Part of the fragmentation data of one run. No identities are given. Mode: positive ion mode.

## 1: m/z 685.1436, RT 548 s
99.0796, 903
108.0843, 461
115.0748, 451
117.0918, 955
157.1244, 620
175.1346, 773
233.1794, 636
273.1848, 435
628.7595, 691
629.0920, 636
682.1167, 493
682.4499, 880
682.7823, 1000
683.5466, 581

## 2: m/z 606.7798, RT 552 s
87.0449, 276
99.0773, 280
108.0869, 477
115.0743, 397
117.0916, 1000
137.1065, 442
157.1240, 191
166.1271, 405
175.1323, 841
195.1493, 147
233.1742, 444
262.1968, 120
604.4058, 161
604.7371, 154

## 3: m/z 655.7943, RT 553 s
99.0800, 217
108.0858, 429
117.0908, 1000
137.1045, 240
166.1294, 306
175.1333, 639
233.1766, 514
247.8288, 262
267.1816, 272
447.2953, 279
489.3217, 213
652.7706, 477
653.1029, 496
653.4249, 572

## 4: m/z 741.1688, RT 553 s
99.0812, 41
101.0966, 31
117.0928, 52
157.1220, 31
175.1319, 92
233.1760, 44
243.1611, 34
244.1604, 31
692.4776, 31
737.1669, 44
737.5017, 94
739.1747, 43
739.5064, 70
741.1655, 1000

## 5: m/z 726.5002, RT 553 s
99.0770, 62
108.0866, 86
115.0736, 57
117.0914, 156
157.1232, 47
166.1306, 48
175.1335, 68
235.1640, 47
447.2866, 48
679.4641, 51
723.4676, 54
724.2491, 48
724.4849, 56
726.4902, 1000

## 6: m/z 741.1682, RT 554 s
99.0811, 67
108.0861, 40
117.0924, 107
166.1287, 62
175.1328, 71
177.1218, 44
215.1464, 41
233.1737, 93
663.4601, 40
737.5032, 52
738.5072, 56
739.1750, 76
739.5192, 80
741.1648, 1000

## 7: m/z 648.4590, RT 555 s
87.0433, 610
99.0820, 646
108.0860, 816
117.0918, 1000
137.1082, 673
157.1231, 412
175.1316, 911
195.1502, 405
195.8049, 412
233.1755, 797
244.1655, 363
389.2502, 419
447.2922, 357
505.3354, 515

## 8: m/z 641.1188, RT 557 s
99.0812, 349
108.0846, 443
115.0729, 563
117.0911, 1000
175.1327, 906
233.1734, 363
247.8309, 439
380.2465, 303
409.2660, 404
438.2848, 327
447.2941, 407
496.3315, 324
638.4246, 266
639.0958, 305

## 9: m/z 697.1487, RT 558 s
115.0763, 82
117.0899, 139
157.1217, 80
166.1274, 84
175.1331, 143
186.1231, 116
215.1461, 80
233.1777, 110
621.4048, 72
677.7881, 76
693.1370, 69
693.4720, 189
693.8091, 128
697.1400, 1000

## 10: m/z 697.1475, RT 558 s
87.0453, 479
99.0810, 496
101.0954, 479
103.0750, 467
108.0863, 699
115.0736, 479
117.0923, 1000
175.1317, 608
233.1734, 967
389.2521, 455
445.2797, 459
447.2888, 512
693.1356, 413
693.4720, 475

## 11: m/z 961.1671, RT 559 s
115.0761, 24
117.0919, 50
175.1312, 30
233.1764, 34
291.2208, 20
563.3856, 13
737.5012, 15
957.1756, 13
957.6654, 17
958.1864, 58
958.6869, 36
959.2057, 39
959.6552, 230
961.1649, 1000

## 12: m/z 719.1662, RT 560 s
99.0784, 223
117.0896, 432
157.1257, 228
233.1740, 258
389.2505, 221
447.2931, 241
526.8486, 235
662.7838, 816
663.1157, 1000
663.4542, 522
663.7855, 287
716.1418, 272
716.4796, 218
717.1351, 272

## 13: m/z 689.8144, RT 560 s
87.0452, 238
99.0820, 362
101.0973, 427
108.0841, 345
117.0911, 718
175.1312, 512
438.7886, 234
447.3020, 248
453.2968, 248
482.3124, 354
686.7924, 737
687.1236, 1000
687.4562, 455
687.8015, 293

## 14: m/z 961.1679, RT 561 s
99.0818, 9
117.0883, 12
233.1701, 9
255.1888, 8
262.1973, 10
505.3353, 15
621.4240, 9
737.5115, 11
795.5470, 11
958.1864, 38
958.6842, 34
959.1844, 21
959.6572, 176
961.1666, 1000

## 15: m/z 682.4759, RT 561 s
87.0454, 551
99.0808, 635
117.0915, 1000
166.1273, 665
175.1327, 753
186.1284, 556
233.1767, 709
447.2936, 842
563.3875, 596
678.7882, 906
679.1332, 498
679.1878, 758
679.4585, 813
680.4720, 645

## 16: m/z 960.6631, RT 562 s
99.0816, 10
115.0752, 9
117.0902, 8
157.1203, 9
175.1322, 16
233.1742, 12
291.2152, 11
621.4160, 20
795.5449, 9
957.7072, 10
957.9932, 12
958.1816, 51
958.6901, 35
960.6651, 1000

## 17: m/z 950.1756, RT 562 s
117.0902, 933
233.1730, 598
244.1636, 504
273.1873, 670
302.2079, 652
447.2966, 537
505.3361, 700
621.4182, 844
679.4640, 822
737.5020, 694
795.5447, 761
853.5782, 522
946.1400, 1000
946.6409, 728

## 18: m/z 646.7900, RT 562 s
99.0794, 920
108.0859, 970
117.0910, 1000
137.1077, 646
157.1215, 658
166.1283, 625
175.1325, 707
215.1478, 537
233.1738, 699
302.2056, 630
447.2986, 778
563.3759, 608
621.4159, 800
643.4297, 611

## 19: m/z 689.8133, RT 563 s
87.0432, 450
99.0813, 616
117.0892, 484
137.1076, 453
157.1206, 413
175.1343, 755
233.1746, 476
438.2852, 574
447.2864, 458
453.2966, 579
686.7886, 495
687.1194, 860
687.4565, 1000
688.1265, 526

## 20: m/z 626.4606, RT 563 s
87.0450, 129
108.0871, 498
117.0921, 478
137.1050, 122
166.1294, 193
175.1320, 446
195.1472, 115
233.1778, 239
291.2179, 121
425.3147, 110
623.0318, 1000
623.4329, 130
624.0332, 443
624.4282, 115

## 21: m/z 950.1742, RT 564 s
117.0909, 716
215.1456, 616
244.1654, 545
273.1899, 709
302.2073, 1000
447.2927, 815
505.3363, 552
563.3747, 847
621.4205, 759
679.4620, 798
737.5015, 897
795.5374, 537
853.5852, 687
946.1409, 871

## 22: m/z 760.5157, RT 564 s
115.0745, 45
117.0907, 43
137.1060, 53
175.1325, 68
233.1736, 56
291.2176, 53
711.8065, 45
756.5204, 46
756.8447, 44
757.0342, 60
757.5836, 55
758.5427, 63
758.8604, 75
760.5157, 1000

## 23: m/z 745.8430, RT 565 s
99.0801, 54
117.0872, 43
157.1223, 54
175.1356, 46
291.2115, 43
467.3084, 45
505.3443, 46
741.8408, 64
742.1665, 55
742.4932, 85
743.5420, 49
743.8571, 58
744.1896, 51
745.8361, 1000

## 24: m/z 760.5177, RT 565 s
103.0717, 27
108.0891, 26
137.1068, 38
233.1741, 68
679.4706, 32
725.4774, 32
756.5154, 66
757.5173, 39
757.5718, 32
757.8861, 28
758.5266, 58
758.8292, 40
758.8648, 58
760.5128, 1000

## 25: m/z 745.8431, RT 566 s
99.0811, 61
101.0965, 37
115.0743, 49
117.0925, 59
133.0864, 51
175.1365, 36
244.1674, 35
389.2476, 52
741.8259, 49
742.1653, 87
742.5021, 37
743.5540, 42
744.1793, 74
745.8381, 1000

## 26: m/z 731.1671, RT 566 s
101.0792, 70
108.0852, 100
117.0928, 68
137.1054, 58
175.1322, 118
244.1618, 68
253.8461, 61
677.4504, 56
711.4749, 59
727.1634, 133
727.4887, 193
727.8256, 121
729.4990, 104
731.1601, 1000

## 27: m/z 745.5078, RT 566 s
81.0304, 42
108.0860, 38
117.0902, 68
175.1303, 49
233.1733, 61
244.1659, 42
371.2385, 43
563.3668, 39
691.8036, 49
741.4892, 71
741.8176, 71
742.1699, 72
743.1577, 39
745.5032, 1000

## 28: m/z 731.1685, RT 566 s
87.0437, 51
87.0797, 77
108.0861, 92
115.0758, 58
117.0932, 103
157.1232, 56
175.1328, 96
233.1694, 68
593.3801, 69
727.1630, 109
727.4848, 109
727.8355, 66
729.5151, 79
731.1638, 1000

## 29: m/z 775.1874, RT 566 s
87.0432, 44
99.0800, 51
117.0901, 57
175.1340, 34
233.1706, 40
244.1669, 61
262.2519, 38
302.1857, 40
403.2725, 30
716.4868, 44
773.1895, 51
773.5315, 91
773.6023, 29
775.1868, 1000

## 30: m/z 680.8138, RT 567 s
99.0802, 802
101.0969, 503
108.0872, 655
117.0910, 687
166.1290, 781
175.1348, 745
215.1498, 734
233.1755, 669
273.1876, 532
447.2939, 633
505.3338, 554
677.4485, 1000
677.7928, 615
678.1362, 647

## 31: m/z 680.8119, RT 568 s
81.0334, 412
99.0821, 666
108.0855, 625
117.0910, 1000
137.1059, 655
175.1341, 532
195.1466, 441
195.8049, 412
233.1743, 554
505.3314, 551
563.3721, 412
677.4575, 722
677.7858, 516
680.8137, 409

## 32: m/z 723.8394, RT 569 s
115.0726, 324
117.0904, 904
157.1246, 316
175.1311, 308
215.1446, 287
233.1783, 499
248.1625, 291
563.3798, 269
667.4539, 583
667.7913, 395
720.8171, 727
721.1453, 1000
721.4775, 524
721.8174, 399

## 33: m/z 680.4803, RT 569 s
99.0800, 663
115.0759, 660
117.0893, 880
137.1068, 689
166.1282, 718
175.1331, 1000
186.1235, 754
195.1501, 592
206.1423, 610
273.1889, 625
505.3341, 607
563.3749, 583
677.4553, 824
677.7877, 627

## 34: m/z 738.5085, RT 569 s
89.0619, 219
117.0900, 354
157.1215, 322
166.1285, 264
175.1317, 219
233.1722, 363
682.1321, 796
682.4672, 700
682.7986, 1000
683.1349, 491
683.4814, 225
735.4839, 545
735.8175, 391
738.5026, 251

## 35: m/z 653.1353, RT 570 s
108.0866, 883
115.0762, 483
117.0921, 1000
137.1056, 353
157.1241, 262
166.1258, 491
175.1338, 502
195.1493, 316
233.1772, 372
447.2903, 327
505.3344, 275
621.4230, 225
649.1124, 264
649.4432, 489

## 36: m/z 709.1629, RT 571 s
99.0814, 372
117.0895, 507
175.1345, 445
233.1715, 525
247.8312, 416
447.2882, 369
460.3008, 262
563.3778, 248
679.4660, 286
706.1339, 855
706.4713, 1000
706.8045, 817
707.1390, 685
707.4752, 351

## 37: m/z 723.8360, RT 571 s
99.0787, 258
117.0920, 232
157.1220, 254
233.1729, 263
247.8296, 295
504.3245, 305
666.7764, 337
667.4550, 1000
667.7917, 471
668.1215, 377
668.4623, 259
720.8143, 291
721.1470, 471
721.4751, 352

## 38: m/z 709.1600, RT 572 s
81.0321, 215
99.0799, 315
117.0897, 528
175.1322, 532
233.1717, 354
247.8272, 323
301.1991, 241
373.2354, 269
453.2938, 201
706.1377, 771
706.4724, 1000
706.8082, 821
707.1397, 248
707.4827, 250

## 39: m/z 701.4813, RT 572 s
108.0854, 137
115.0747, 122
117.0912, 248
157.1240, 190
175.1347, 136
233.1756, 168
447.2990, 125
648.1212, 142
682.4613, 206
697.4764, 400
697.8089, 505
698.1407, 291
698.4717, 153
701.4772, 1000

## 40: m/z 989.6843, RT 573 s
175.1315, 14
329.1937, 9
349.2562, 10
619.4069, 9
621.4134, 17
679.4611, 14
737.5189, 14
853.6019, 11
909.6526, 13
910.6313, 9
970.6652, 9
987.2111, 27
987.7026, 33
989.6858, 1000

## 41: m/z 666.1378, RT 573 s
87.0448, 427
108.0875, 513
115.0766, 464
117.0904, 1000
137.1065, 601
157.1235, 625
166.1284, 599
175.1331, 645
233.1768, 544
447.2921, 673
621.4188, 435
662.7776, 383
663.1150, 653
663.4420, 492

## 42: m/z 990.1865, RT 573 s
115.0750, 14
563.3763, 13
621.4140, 20
679.4487, 12
715.8111, 12
737.5071, 15
738.5144, 11
794.5306, 14
986.2074, 12
987.2110, 40
987.7137, 44
988.2115, 38
988.6753, 137
990.1874, 1000

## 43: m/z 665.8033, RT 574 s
87.0438, 857
108.0855, 1000
117.0942, 678
137.1062, 991
157.1222, 845
175.1338, 752
186.1243, 609
233.1748, 719
305.8722, 543
389.2520, 621
447.2954, 702
621.4154, 639
662.7853, 695
663.1110, 627

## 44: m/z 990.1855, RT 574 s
291.2129, 10
447.2922, 12
505.3390, 9
621.4064, 9
668.4508, 10
911.6349, 10
969.6715, 11
986.1833, 10
986.6938, 10
987.2092, 46
987.7086, 33
988.2138, 23
988.6729, 93
990.1875, 1000

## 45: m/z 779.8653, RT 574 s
166.1293, 66
667.7874, 73
668.1243, 58
721.1388, 47
731.1685, 80
731.5211, 56
750.5094, 49
775.5170, 53
775.8646, 235
776.2147, 73
776.8663, 47
777.0439, 74
778.1868, 65
779.8580, 1000

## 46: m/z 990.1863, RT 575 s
175.1322, 8
302.2076, 9
389.2510, 7
447.2903, 6
621.4119, 6
679.4603, 7
794.5405, 7
795.5372, 13
853.6024, 9
987.1992, 31
987.7061, 62
988.2108, 26
988.6757, 121
990.1880, 1000

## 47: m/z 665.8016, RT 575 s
108.0856, 519
117.0906, 1000
157.1230, 519
175.1312, 816
186.1265, 576
233.1767, 643
267.1807, 614
325.2189, 820
505.3334, 671
563.3745, 674
621.4150, 902
662.7839, 680
663.1107, 712
663.4482, 788

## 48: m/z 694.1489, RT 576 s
81.0313, 215
99.0814, 288
101.0970, 227
115.0731, 199
117.0930, 385
175.1337, 274
233.1753, 287
267.1782, 293
466.3004, 230
467.3098, 274
691.4628, 537
691.7899, 1000
692.1350, 865
692.4650, 304

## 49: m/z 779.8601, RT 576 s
117.0906, 48
175.1390, 50
388.2423, 37
395.2419, 31
621.4232, 32
668.1292, 32
701.4769, 39
725.4831, 68
775.5270, 52
775.8601, 99
776.5485, 42
777.8752, 57
778.1961, 38
779.8574, 1000

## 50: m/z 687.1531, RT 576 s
99.0815, 298
117.0920, 618
137.1061, 250
175.1360, 514
195.8061, 265
233.1758, 469
302.2126, 212
667.4557, 277
667.7879, 332
682.8027, 219
683.1381, 441
683.4662, 1000
683.8040, 460
685.4523, 676

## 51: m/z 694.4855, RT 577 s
99.0798, 298
108.0840, 191
117.0915, 494
175.1315, 420
233.1761, 221
243.1605, 193
244.1685, 189
389.2491, 199
402.2552, 208
438.2876, 211
691.4586, 474
691.7936, 1000
692.1275, 573
692.4697, 448

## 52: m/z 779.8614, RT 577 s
117.0935, 53
157.1257, 49
173.0797, 29
233.1763, 42
277.0035, 28
482.3110, 26
681.4326, 34
716.8276, 32
730.8307, 38
731.1701, 35
775.8673, 37
777.8720, 82
778.2078, 65
779.8592, 1000

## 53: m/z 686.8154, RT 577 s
117.0898, 295
137.1090, 117
166.1283, 236
175.1331, 143
249.1747, 146
273.1880, 133
447.2862, 143
621.4011, 113
667.4610, 126
682.8060, 344
683.1320, 1000
683.4623, 454
683.7982, 131
684.1493, 119

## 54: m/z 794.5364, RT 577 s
99.0411, 30
101.0973, 31
117.0919, 42
233.1663, 26
311.2370, 25
570.3731, 25
735.4966, 27
745.8616, 38
779.5166, 27
790.5308, 24
791.5572, 35
792.5510, 141
792.8793, 103
794.5374, 1000

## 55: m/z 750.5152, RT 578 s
87.0438, 88
108.0845, 65
117.0925, 122
325.2213, 80
563.3686, 81
730.8331, 65
731.1567, 80
745.8398, 67
746.5068, 305
746.8404, 309
747.1794, 63
747.5242, 144
748.5272, 115
750.5098, 1000

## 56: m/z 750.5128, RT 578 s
99.0798, 56
117.0916, 82
137.1111, 43
166.1271, 64
175.1330, 53
445.2874, 55
487.3276, 48
702.1445, 43
746.5120, 137
746.8439, 190
747.5072, 103
748.5199, 78
748.8604, 44
750.5057, 1000

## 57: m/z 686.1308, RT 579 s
108.0861, 92
117.0906, 147
137.1065, 138
166.1269, 128
215.1471, 91
244.1616, 70
667.7822, 90
682.1290, 196
682.4631, 1000
682.7975, 996
683.1327, 531
683.4622, 160
683.8042, 78
686.1323, 417

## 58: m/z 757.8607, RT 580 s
99.0802, 224
117.0911, 167
157.1256, 174
175.1297, 220
621.4085, 146
701.4788, 1000
701.8128, 702
702.1495, 757
702.4814, 278
754.5239, 172
754.8408, 336
755.1709, 330
755.5068, 414
755.8416, 204

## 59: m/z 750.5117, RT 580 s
99.0791, 28
117.0919, 83
175.1340, 39
186.1244, 49
215.1424, 29
233.1745, 37
563.3759, 25
746.5001, 38
746.8373, 65
747.5219, 40
748.1823, 40
748.5276, 103
748.8494, 33
750.5112, 1000

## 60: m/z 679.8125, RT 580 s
115.0751, 283
117.0910, 721
175.1338, 523
233.1741, 305
244.1622, 244
247.8286, 212
380.2460, 210
389.2523, 265
437.2773, 222
466.3040, 265
676.7861, 904
677.1190, 1000
677.4515, 695
677.7877, 242
